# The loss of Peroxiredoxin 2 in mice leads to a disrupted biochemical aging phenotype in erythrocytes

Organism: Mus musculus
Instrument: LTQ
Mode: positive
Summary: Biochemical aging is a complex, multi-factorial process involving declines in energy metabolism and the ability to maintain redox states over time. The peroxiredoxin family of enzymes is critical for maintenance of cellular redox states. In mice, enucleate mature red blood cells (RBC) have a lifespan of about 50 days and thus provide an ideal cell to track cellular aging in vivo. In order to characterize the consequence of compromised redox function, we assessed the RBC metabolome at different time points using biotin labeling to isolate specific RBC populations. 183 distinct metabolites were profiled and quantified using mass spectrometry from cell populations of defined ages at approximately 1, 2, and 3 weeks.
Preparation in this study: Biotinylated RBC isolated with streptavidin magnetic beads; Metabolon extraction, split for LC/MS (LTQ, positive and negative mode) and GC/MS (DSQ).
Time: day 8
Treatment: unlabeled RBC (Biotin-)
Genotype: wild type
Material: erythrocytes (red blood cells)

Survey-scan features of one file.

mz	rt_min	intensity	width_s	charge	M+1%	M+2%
516.4	6.23	2.2e4	2	-	-	-
452.9	6.23	2.1e4	3	-	-	-
878.9	6.23	1.9e4	4	-	-	-
644.1	6.23	1.7e4	3	-	-	-
695.8	6.23	1.7e4	4	-	-	-
263.8	6.23	1.7e4	5	-	-	-
380.0	6.23	1.6e4	5	-	-	-
883.8	6.23	1.4e4	5	-	-	-
824.7	6.24	9.4e4	4	-	-	-
748.4	6.24	8.4e4	4	1	52	-
445.4	6.24	6.4e4	3	1	46	-
375.2	6.24	4.7e4	6	-	-	-
382.1	6.24	4.1e4	8	-	-	-
797.5	6.24	3.9e4	4	-	-	-
796.5	6.24	3.9e4	3	-	-	-
747.4	6.24	3.9e4	7	-	-	-
438.3	6.24	3.8e4	5	-	-	-
525.0	6.24	3.5e4	6	-	-	-
676.2	6.24	3.3e4	2	-	-	-
865.5	6.24	3.0e4	3	-	-	-
352.2	6.24	2.5e4	6	-	-	-
273.2	6.24	2.5e4	15	-	-	-
531.4	6.24	2.5e4	3	-	-	-
636.2	6.24	2.4e4	3	-	-	-
719.5	6.24	2.2e4	7	-	-	-
459.3	6.24	2.2e4	2	-	-	-
557.9	6.24	2.0e4	4	-	-	-
389.2	6.24	2.0e4	6	-	-	-
878.0	6.24	1.9e4	3	-	-	-
509.1	6.24	1.8e4	3	-	-	-
291.0	6.24	1.8e4	10	-	-	-
864.5	6.24	1.7e4	3	-	-	-
743.2	6.24	1.6e4	4	-	-	-
716.8	6.24	1.6e4	3	-	-	-
918.5	6.24	1.4e4	3	-	-	-
833.2	6.25	7.1e4	2	-	-	-
468.0	6.25	4.6e4	3	-	-	-
533.5	6.25	3.8e4	3	-	-	-
271.1	6.25	3.6e4	8	-	-	-
362.2	6.25	3.4e4	9	-	-	-
384.3	6.25	3.0e4	9	-	-	-
586.1	6.25	2.8e4	4	-	-	-
343.8	6.25	2.8e4	3	-	-	-
867.1	6.25	2.7e4	6	-	-	-
891.0	6.25	2.7e4	9	-	-	-
714.3	6.25	2.5e4	3	1	53	-
532.2	6.25	2.2e4	3	-	-	-
745.5	6.25	2.0e4	3	-	-	-
779.2	6.25	1.9e4	3	-	-	-
457.3	6.25	1.7e4	5	-	-	-
371.3	6.25	1.7e4	10	-	-	-
872.4	6.25	1.6e4	4	-	-	-
522.9	6.25	1.5e4	5	-	-	-
444.3	6.25	1.5e4	5	-	-	-
214.5	6.25	1.3e4	3	-	-	-
155.0	6.26	9.2e4	8	-	-	-
851.7	6.26	6.2e4	3	-	-	-
440.2	6.26	4.9e4	8	-	-	-
850.3	6.26	4.8e4	5	-	-	-
482.0	6.26	4.1e4	6	-	-	-
527.1	6.26	3.6e4	3	-	-	-
268.2	6.26	3.4e4	10	-	-	-
520.9	6.26	3.4e4	2	-	-	-
519.8	6.26	2.9e4	4	-	-	-
270.1	6.26	2.5e4	14	-	-	-
902.2	6.26	2.3e4	3	-	-	-
265.0	6.26	2.2e4	4	-	-	-
322.7	6.26	2.2e4	4	-	-	-
314.2	6.26	2.0e4	4	-	-	-
372.3	6.26	1.5e4	7	-	-	-
896.1	6.26	1.3e4	4	-	-	-
499.1	6.26	1.3e4	9	-	-	-
703.4	6.26	1.3e4	6	-	-	-
832.2	6.26	6.2e4	2	-	-	-
519.3	6.26	6.0e4	3	1	39	-
861.9	6.26	5.5e4	3	1	85	-
183.1	6.26	4.8e4	38	-	-	-
801.1	6.26	4.6e4	3	1	63	-
874.5	6.26	3.7e4	8	-	-	-
464.1	6.26	3.5e4	2	-	-	-
313.1	6.26	3.1e4	6	-	-	-
296.1	6.26	2.9e4	12	-	-	-
502.3	6.26	2.9e4	3	-	-	-
414.3	6.26	2.8e4	2	-	-	-
449.4	6.26	2.7e4	6	-	-	-
450.2	6.26	2.6e4	11	-	-	-
536.3	6.26	2.5e4	2	-	-	-
160.4	6.26	2.5e4	2	-	-	-
467.3	6.26	2.3e4	3	-	-	-
542.3	6.26	1.9e4	3	-	-	-
535.3	6.26	1.8e4	3	-	-	-
544.3	6.26	1.8e4	5	-	-	-
738.2	6.26	1.6e4	2	-	-	-
776.5	6.26	1.5e4	3	-	-	-
612.9	6.26	1.5e4	4	-	-	-
834.1	6.27	6.0e4	2	-	-	-
212.1	6.27	4.7e4	21	-	-	-
780.5	6.27	3.8e4	4	1	48	-
284.1	6.27	3.2e4	8	-	-	-
383.4	6.27	3.0e4	15	-	-	-
